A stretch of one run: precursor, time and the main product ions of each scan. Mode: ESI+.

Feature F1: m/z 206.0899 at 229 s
91.058:1 118.069:5 128.053:30 129.058:4 132.049:11 146.064:100 147.067:7

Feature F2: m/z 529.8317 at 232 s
86.102:19 120.085:19 130.090:17 199.181:22 227.178:14 229.159:21 243.140:12 243.176:13 263.147:16 302.149:21 375.156:25 526.200:18 527.204:100 528.202:46

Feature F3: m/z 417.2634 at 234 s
107.053:28 137.063:77 138.068:9 149.063:13 179.074:12 220.136:100 221.140:11 237.163:62 238.166:9 250.146:85 251.151:13 267.172:45 268.176:8 415.222:9

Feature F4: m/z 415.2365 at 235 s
72.086:15 107.053:40 137.064:89 138.067:9 149.063:13 179.073:16 220.136:100 221.139:17 237.163:60 238.165:8 250.146:89 251.150:15 267.172:60 268.175:9

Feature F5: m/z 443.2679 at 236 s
107.053:12 116.110:5 120.084:5 130.126:24 131.128:4 149.062:5 185.169:5 201.124:4 206.122:100 207.123:16 277.195:9 278.180:27 295.203:38 296.206:7

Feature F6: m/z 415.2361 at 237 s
72.086:17 107.053:50 120.085:15 137.064:95 143.123:11 149.064:17 179.075:12 220.136:100 221.142:11 237.163:43 250.147:97 251.149:19 267.174:44 268.176:8

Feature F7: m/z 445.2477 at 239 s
72.086:6 137.063:64 138.067:6 151.079:2 179.074:13 180.077:2 249.163:2 250.147:100 251.150:16 252.153:2 267.173:72 268.176:11

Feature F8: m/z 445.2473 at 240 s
72.086:7 122.040:1 137.063:78 138.067:7 151.080:2 179.074:13 180.076:2 249.163:2 250.146:100 251.150:17 252.152:2 267.173:65 268.176:11 269.178:2

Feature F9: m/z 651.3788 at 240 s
229.158:33 264.126:55 282.136:43 311.178:51 339.173:42 341.189:68 359.199:100 369.183:49 377.210:43 387.193:75 405.204:33 452.255:41 482.266:42 500.275:39

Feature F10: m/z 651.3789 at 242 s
229.157:38 264.125:61 282.137:37 311.177:47 339.171:39 341.188:65 359.199:100 360.202:25 369.182:41 377.207:40 387.193:56 452.255:33 482.267:27 500.277:25

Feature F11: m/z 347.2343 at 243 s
121.108:6 135.121:5 157.105:3 159.122:3 173.133:4 215.125:4 253.199:3 264.137:4 273.171:100 274.172:16 329.185:4 329.216:4 345.191:90

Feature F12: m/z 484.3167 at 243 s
110.074:98 120.083:32 139.117:19 156.079:98 293.214:30 420.289:45 438.297:100 439.302:36 464.316:67 465.323:21 466.294:70 467.295:32 482.303:19 482.330:24

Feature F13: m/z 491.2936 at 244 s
86.102:28 116.075:25 120.085:65 121.089:11 145.066:6 147.085:4 199.175:4 229.158:27 230.162:5 233.169:100 234.171:19 261.162:50 262.166:9 263.141:7

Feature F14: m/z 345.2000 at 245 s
215.127:2 267.212:1 273.170:100 274.173:13 275.178:1

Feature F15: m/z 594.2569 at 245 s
126.026:19 208.067:21 227.146:13 253.162:11 317.228:11 335.240:69 336.242:21 353.250:17 460.254:59 461.257:20 462.258:6 478.264:100 479.268:30 480.266:9

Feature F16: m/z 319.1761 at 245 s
106.069:4 124.079:7 132.084:8 134.063:13 135.070:9 138.096:4 148.079:100 149.084:6 159.120:4 166.091:62 176.074:12 194.085:66 195.089:8 259.151:5

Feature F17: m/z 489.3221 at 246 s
86.101:27 87.104:3 116.075:30 120.085:48 121.088:5 199.185:4 229.157:17 230.161:4 233.168:100 234.172:15 261.163:49 262.166:9 263.141:4 374.244:4

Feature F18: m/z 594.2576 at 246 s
126.026:25 208.067:34 227.146:19 253.162:15 317.228:15 335.239:86 336.243:25 352.159:8 353.250:28 460.254:80 461.258:23 478.264:100 479.266:34 480.265:11

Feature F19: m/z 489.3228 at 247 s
86.101:38 110.076:4 116.074:28 120.084:56 121.090:4 159.097:4 227.177:4 229.158:22 233.168:100 234.170:15 235.179:4 261.163:46 262.166:9 487.350:6

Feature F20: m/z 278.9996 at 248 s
81.077:2 176.007:4 177.014:8 181.975:27 183.973:4 189.015:100 190.015:6 191.010:6 193.975:11 205.977:2 232.986:49 233.991:4 235.001:33 260.983:17

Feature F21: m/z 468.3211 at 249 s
110.075:51 147.120:6 156.080:78 157.083:8 285.162:20 343.170:14 344.173:100 345.180:27 420.285:7 422.306:9 466.210:5 466.294:7

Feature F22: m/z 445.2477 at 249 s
117.038:7 120.082:4 137.063:13 145.031:29 146.036:5 159.098:3 177.058:100 178.059:10 248.066:9 250.147:29 251.151:5 267.173:29 268.177:3

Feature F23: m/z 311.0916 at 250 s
92.054:25 108.049:36 109.053:3 127.054:4 154.065:10 155.073:7 156.015:42 156.080:100 157.017:3 157.083:6 173.062:9 218.027:9 230.083:5 245.106:13

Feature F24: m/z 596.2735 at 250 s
126.026:13 208.067:11 209.135:5 213.166:5 227.146:12 227.183:5 319.244:13 320.248:5 337.255:42 338.258:12 462.269:100 463.272:28 464.270:8 480.279:9

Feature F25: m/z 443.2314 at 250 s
117.038:4 137.062:5 145.032:36 146.035:5 149.064:6 177.021:2 177.058:100 178.062:10 179.067:1 250.147:17 251.148:3 267.139:1 267.174:17 268.176:4

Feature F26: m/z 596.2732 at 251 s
126.026:16 199.151:6 208.067:13 209.136:6 213.167:6 227.146:14 227.183:5 319.245:17 337.255:49 338.258:13 462.269:100 463.273:32 464.270:7 480.279:8

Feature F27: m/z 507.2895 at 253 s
85.033:14 119.088:12 126.026:41 137.100:18 144.107:18 161.139:11 175.150:13 185.134:16 203.144:32 221.155:53 328.158:14 381.278:13 382.260:100 383.263:26

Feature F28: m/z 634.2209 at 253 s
267.177:1 484.249:2 500.216:2 502.265:3 518.229:3 520.267:3 536.237:100 537.239:34 538.238:11 539.238:1 540.230:1 554.247:12 555.252:3 556.255:1

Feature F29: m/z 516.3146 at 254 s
126.026:100 147.121:11 159.121:25 161.136:25 199.150:11 208.067:21 319.245:24 337.255:72 338.258:21 355.265:29 462.269:78 463.272:23 480.279:31 481.284:11

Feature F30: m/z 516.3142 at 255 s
126.026:100 147.121:13 159.121:23 161.136:25 199.152:12 208.067:20 213.167:12 319.245:22 337.255:65 338.259:19 355.265:25 462.269:64 463.273:21 480.279:23

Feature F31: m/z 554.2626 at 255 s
337.254:7 462.268:10 463.271:4 480.277:3 494.222:4 500.208:6 501.220:3 518.227:31 519.228:7 536.235:100 537.240:27 538.237:13 551.305:3 552.236:3

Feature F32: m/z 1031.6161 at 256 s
126.026:9 337.254:8 355.264:6 373.279:2 462.269:40 463.272:11 464.268:4 480.279:100 481.282:28 482.283:9 498.290:20 499.294:5 516.300:9 517.304:4

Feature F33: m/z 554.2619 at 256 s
120.085:6 126.024:6 147.119:7 211.149:5 462.267:6 479.279:7 500.209:8 518.223:39 519.228:10 536.140:8 536.233:100 537.241:34 538.239:9 551.309:11

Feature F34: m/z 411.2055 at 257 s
117.037:4 119.052:6 123.045:5 131.072:4 145.032:35 146.035:6 147.048:38 149.064:8 177.058:100 178.061:7 235.145:12 248.134:6 265.155:4 266.162:4

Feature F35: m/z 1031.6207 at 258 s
126.026:8 337.255:5 355.265:5 462.268:28 463.272:8 464.272:2 480.279:100 481.282:29 482.281:8 483.280:2 498.290:15 499.291:4 516.300:5 517.304:2

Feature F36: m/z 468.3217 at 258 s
86.104:5 93.074:5 109.106:5 110.076:42 156.081:100 157.083:7 159.095:6 180.106:46 277.217:10 347.161:4 422.303:17 423.305:10 466.289:7

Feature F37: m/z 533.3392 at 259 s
126.026:100 148.007:52 159.120:15 208.067:16 337.256:56 338.258:15 355.265:32 356.268:15 462.270:67 463.276:22 480.280:64 481.281:20 518.227:36 519.227:15

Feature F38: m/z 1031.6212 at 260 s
126.026:12 337.255:7 355.265:6 450.266:2 462.269:34 463.271:8 464.271:3 480.279:100 481.283:30 482.279:8 483.282:2 498.291:18 499.293:5 516.301:4

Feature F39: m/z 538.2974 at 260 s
126.025:4 148.007:100 150.006:4 395.260:7 413.265:11 414.269:3 484.254:9 502.259:31 503.262:10 518.223:4 519.232:4 520.268:18 521.274:7 536.235:7

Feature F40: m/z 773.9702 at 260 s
126.026:41 161.135:7 208.067:6 337.254:23 355.264:13 356.272:6 462.268:52 463.275:22 464.272:8 480.279:100 481.281:30 482.285:9 498.288:12 554.247:7

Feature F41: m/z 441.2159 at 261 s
117.037:4 145.032:34 146.035:4 149.063:5 177.058:100 178.061:10 248.128:3 265.158:9 266.165:2 439.169:1

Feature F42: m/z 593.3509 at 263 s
343.167:100 344.174:73 345.177:14 346.181:2 466.235:5 467.241:5 468.250:15 469.257:12 470.261:3 591.318:16

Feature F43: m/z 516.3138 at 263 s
126.026:100 159.121:18 161.137:20 208.067:22 319.246:18 335.238:41 337.255:41 353.249:32 355.265:22 460.250:20 462.269:37 463.271:16 478.263:23 480.279:19

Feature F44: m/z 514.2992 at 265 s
126.026:100 159.120:12 208.067:19 243.179:14 319.244:11 335.238:27 337.255:25 353.250:36 355.265:13 460.255:11 462.269:25 478.265:20 479.267:12 480.278:15

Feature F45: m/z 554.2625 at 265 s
116.077:23 518.219:37 536.233:100 537.236:52 551.325:19 552.233:68

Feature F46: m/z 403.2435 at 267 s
331.212:100 332.215:18 401.291:3

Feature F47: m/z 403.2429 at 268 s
273.170:1 331.211:100 332.215:14 333.215:2

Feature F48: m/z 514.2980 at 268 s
126.026:100 135.121:11 145.106:12 161.134:11 175.117:12 199.152:12 208.065:16 335.238:15 337.254:31 338.255:12 353.249:20 355.262:12 462.271:34 478.267:14

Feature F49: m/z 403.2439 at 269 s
273.170:3 331.083:1 331.212:100 332.214:16 333.220:1

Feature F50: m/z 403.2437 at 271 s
273.171:2 331.112:1 331.211:100 332.214:16 333.213:1

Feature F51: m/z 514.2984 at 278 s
126.026:34 159.120:15 199.150:14 208.067:19 209.136:12 211.151:9 213.167:13 227.146:29 319.243:26 337.255:64 338.258:14 462.269:100 463.272:24 480.280:14

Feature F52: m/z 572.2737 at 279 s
337.254:9 355.263:14 473.326:24 516.186:100 517.190:41 518.298:11 533.195:10 534.195:72 535.198:25 552.208:34 553.204:12 554.247:50 555.246:13 570.220:45

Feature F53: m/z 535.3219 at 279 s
126.025:33 148.008:57 249.188:18 319.245:14 337.253:44 395.260:20 410.292:50 413.268:21 462.269:100 463.272:32 480.281:20 484.249:39 502.260:24 520.269:21

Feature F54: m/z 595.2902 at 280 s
337.253:3 343.170:4 344.171:4 462.269:6 464.274:3 468.252:2 536.238:3 554.247:16 555.250:8 556.257:3 572.258:100 573.261:30 574.263:10 593.332:3

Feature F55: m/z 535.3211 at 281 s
126.026:39 148.007:61 208.067:15 227.146:18 249.188:20 337.255:36 410.294:38 413.268:20 462.268:100 463.275:33 480.279:16 484.251:38 502.259:23 520.270:20

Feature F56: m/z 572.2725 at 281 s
137.063:9 337.257:8 355.264:22 373.277:10 514.172:6 516.188:100 517.191:32 518.188:13 534.199:36 535.206:15 552.209:19 554.249:21 555.255:7 570.218:47

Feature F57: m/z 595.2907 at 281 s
208.071:8 301.115:9 337.255:13 343.165:13 344.171:29 462.268:29 463.268:8 464.281:15 534.197:8 554.242:28 572.258:100 573.260:36 574.255:10 593.336:14

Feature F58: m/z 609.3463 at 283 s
124.079:11 180.105:100 181.108:10 182.083:6 287.144:3 301.160:4 303.172:52 304.174:6 462.276:4 482.231:5 483.237:5 534.194:5 552.212:3 554.241:3

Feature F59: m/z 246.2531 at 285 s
70.070:35 88.082:66 102.093:22 106.092:84 184.209:24 202.220:35 228.233:100

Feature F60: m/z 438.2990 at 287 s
85.033:45 123.048:96 124.052:14 137.064:11 144.105:18 147.048:8 149.064:7 163.079:16 249.188:31 277.183:100 278.188:11 365.139:7 379.216:31 383.156:6

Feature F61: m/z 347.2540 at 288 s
105.074:15 107.089:24 109.105:22 121.105:26 133.106:25 135.121:20 145.106:18 147.121:18 159.120:20 180.104:15 257.192:16 265.219:22 275.202:39 293.213:100

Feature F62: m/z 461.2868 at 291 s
273.172:1 389.252:100 390.256:20 391.260:4

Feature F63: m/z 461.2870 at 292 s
85.034:1 331.210:2 389.252:100 390.257:22 391.262:4

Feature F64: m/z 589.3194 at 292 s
299.141:20 333.183:4 346.193:6 348.209:12 392.200:10 406.213:13 407.218:4 421.237:14 422.241:5 447.214:4 464.219:61 465.225:57 466.235:100 467.238:22

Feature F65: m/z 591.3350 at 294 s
299.142:40 333.183:6 343.169:30 344.174:9 348.208:11 392.198:9 406.212:10 421.238:11 464.220:65 465.228:45 466.236:100 467.238:29 468.248:6 589.300:16

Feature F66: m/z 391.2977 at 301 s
133.105:15 135.121:17 145.105:13 147.121:27 149.136:14 159.120:51 161.136:30 173.136:17 195.141:14 199.151:14 213.167:15 337.254:14 355.265:100 356.269:22

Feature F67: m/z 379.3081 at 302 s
147.084:43 151.079:30 161.100:19 163.079:41 175.078:37 175.115:24 203.111:18 227.182:20 245.193:37 255.177:22 273.188:43 344.261:100 345.265:19 361.288:92

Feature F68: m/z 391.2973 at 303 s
133.104:20 135.121:28 145.104:19 147.121:32 149.136:18 159.121:55 161.136:34 173.136:20 177.131:17 185.135:16 213.167:16 337.256:30 355.266:100 356.267:17

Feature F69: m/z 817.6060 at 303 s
159.121:5 161.135:3 273.189:2 313.216:3 319.245:3 337.256:10 338.257:3 355.265:100 356.269:26 357.273:6 373.276:58 374.280:15 375.282:2 391.287:4

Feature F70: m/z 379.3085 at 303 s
147.084:53 151.079:33 161.100:20 163.079:47 175.079:39 175.115:22 185.099:21 203.110:19 227.183:20 245.193:41 255.176:20 273.188:46 344.260:100 361.287:91

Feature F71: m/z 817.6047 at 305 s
271.173:4 335.240:6 337.254:12 353.250:27 354.253:8 355.265:100 356.269:26 357.272:4 371.260:14 372.263:4 373.276:82 374.278:20 389.271:12 391.286:5

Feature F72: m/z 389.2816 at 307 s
133.105:24 145.105:25 157.105:22 159.120:36 175.116:20 197.137:20 225.167:20 227.146:24 245.156:25 317.228:27 335.240:70 353.250:100 354.253:25 371.259:26

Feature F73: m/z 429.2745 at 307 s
119.090:34 121.105:53 135.120:60 145.104:45 147.121:41 173.136:35 211.151:35 213.166:43 249.188:64 323.225:39 353.254:100 371.264:41 413.298:39 427.229:45

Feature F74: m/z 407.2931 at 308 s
145.105:17 147.120:20 157.104:15 197.136:18 199.151:26 213.167:50 231.177:19 243.142:40 307.244:42 325.255:26 335.238:20 353.250:100 354.253:23 371.260:32

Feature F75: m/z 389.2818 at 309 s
133.106:29 135.121:27 145.104:28 147.120:33 157.105:24 159.120:39 185.135:27 199.152:26 225.167:28 227.149:23 229.159:23 335.239:48 353.250:100 371.261:46

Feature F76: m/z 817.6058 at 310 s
159.121:6 161.136:2 319.245:3 337.255:14 338.259:4 343.265:3 355.265:100 356.269:27 357.272:3 373.276:88 374.279:25 375.282:3 391.286:31 392.290:9

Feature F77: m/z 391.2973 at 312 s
105.074:17 133.105:29 135.121:17 145.105:21 147.120:21 159.121:72 161.136:23 173.136:18 199.151:17 213.168:17 337.254:20 355.266:100 356.268:23 373.277:20

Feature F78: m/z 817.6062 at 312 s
159.121:6 161.136:2 319.245:3 337.255:14 338.259:4 343.266:2 355.266:100 356.269:28 357.271:4 373.276:81 374.280:22 375.282:3 391.287:27 392.290:8

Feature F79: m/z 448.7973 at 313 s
105.074:8 121.105:8 147.121:12 157.105:8 159.121:10 253.196:7 269.190:6 355.268:25 410.262:7 428.273:6 429.231:26 430.242:11 446.283:10 447.244:100

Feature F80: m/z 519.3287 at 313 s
126.030:1 339.274:1 389.254:2 397.268:2 429.274:1 447.295:100 448.298:31 449.295:4 464.295:2 474.262:1 486.270:2 517.354:3

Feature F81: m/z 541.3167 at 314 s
116.075:12 120.085:19 122.065:7 132.107:8 138.095:60 207.150:12 235.145:7 251.178:100 252.182:20 263.142:18 279.172:42 280.174:13 426.242:18 465.258:7

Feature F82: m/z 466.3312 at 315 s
85.033:49 123.048:82 124.052:11 144.105:16 151.083:6 159.121:8 163.079:8 277.217:20 305.214:100 306.217:18 355.267:8 407.246:25 408.247:7 447.240:14

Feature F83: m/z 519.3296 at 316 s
317.181:6 335.195:23 353.199:9 388.266:7 423.275:7 441.302:7 447.294:100 448.298:26 449.299:6 465.257:6 517.292:8 517.352:65

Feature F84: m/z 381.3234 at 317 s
123.084:12 135.084:13 147.087:14 151.079:49 163.079:31 229.195:11 257.193:11 275.203:31 292.231:28 346.277:80 347.280:15 363.304:100 364.302:23 365.313:12

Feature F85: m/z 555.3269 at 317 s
85.032:49 105.074:26 119.090:51 130.053:100 130.091:54 133.105:47 144.106:54 147.117:19 164.039:37 189.167:92 203.183:19 243.153:30 333.207:33 335.196:20

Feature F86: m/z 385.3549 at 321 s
72.085:12 93.074:8 95.092:12 109.106:7 149.137:9 159.121:7 161.135:7 177.132:8 332.299:11 350.308:100 351.312:24 367.296:8 367.336:42 368.337:8

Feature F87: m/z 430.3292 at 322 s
85.033:100 95.092:19 121.105:19 123.120:18 135.121:18 144.105:33 161.138:23 205.198:32 223.209:33 269.214:21 287.223:96 325.240:47 353.245:24 389.268:19

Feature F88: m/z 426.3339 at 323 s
147.120:14 159.120:11 161.137:11 207.141:8 213.167:9 245.156:9 247.172:18 261.189:11 337.255:9 355.265:100 356.268:22 371.257:9 373.275:52 374.278:13

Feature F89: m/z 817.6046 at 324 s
245.157:2 247.172:3 261.188:1 319.244:1 337.254:3 355.265:51 356.269:14 357.271:2 371.260:1 373.276:100 374.279:28 375.282:3 391.285:2

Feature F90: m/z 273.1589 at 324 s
70.070:7 88.081:43 102.095:18 106.090:84 129.074:10 131.088:8 133.105:6 143.088:6 145.106:8 157.105:5 161.138:7 230.251:20 256.267:100 257.272:18

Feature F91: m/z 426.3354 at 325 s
145.105:4 147.120:5 159.120:6 161.137:4 213.168:8 227.182:4 245.156:7 247.172:5 261.189:5 337.254:5 355.265:100 356.269:28 373.276:13 411.223:9

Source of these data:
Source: Mus musculus
Instrument: impact
Health: Chagas disease (infected)
Method: LC-MS C18 positive ESI, maXis Impact
Infection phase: post
Time: day 90 post-infection
Extract: 50% methanol
Latitude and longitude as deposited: 32.84 N, 117.26 W
Material: feces
Treatment: Trypanosoma cruzi infection (CL+Luc)
Accession: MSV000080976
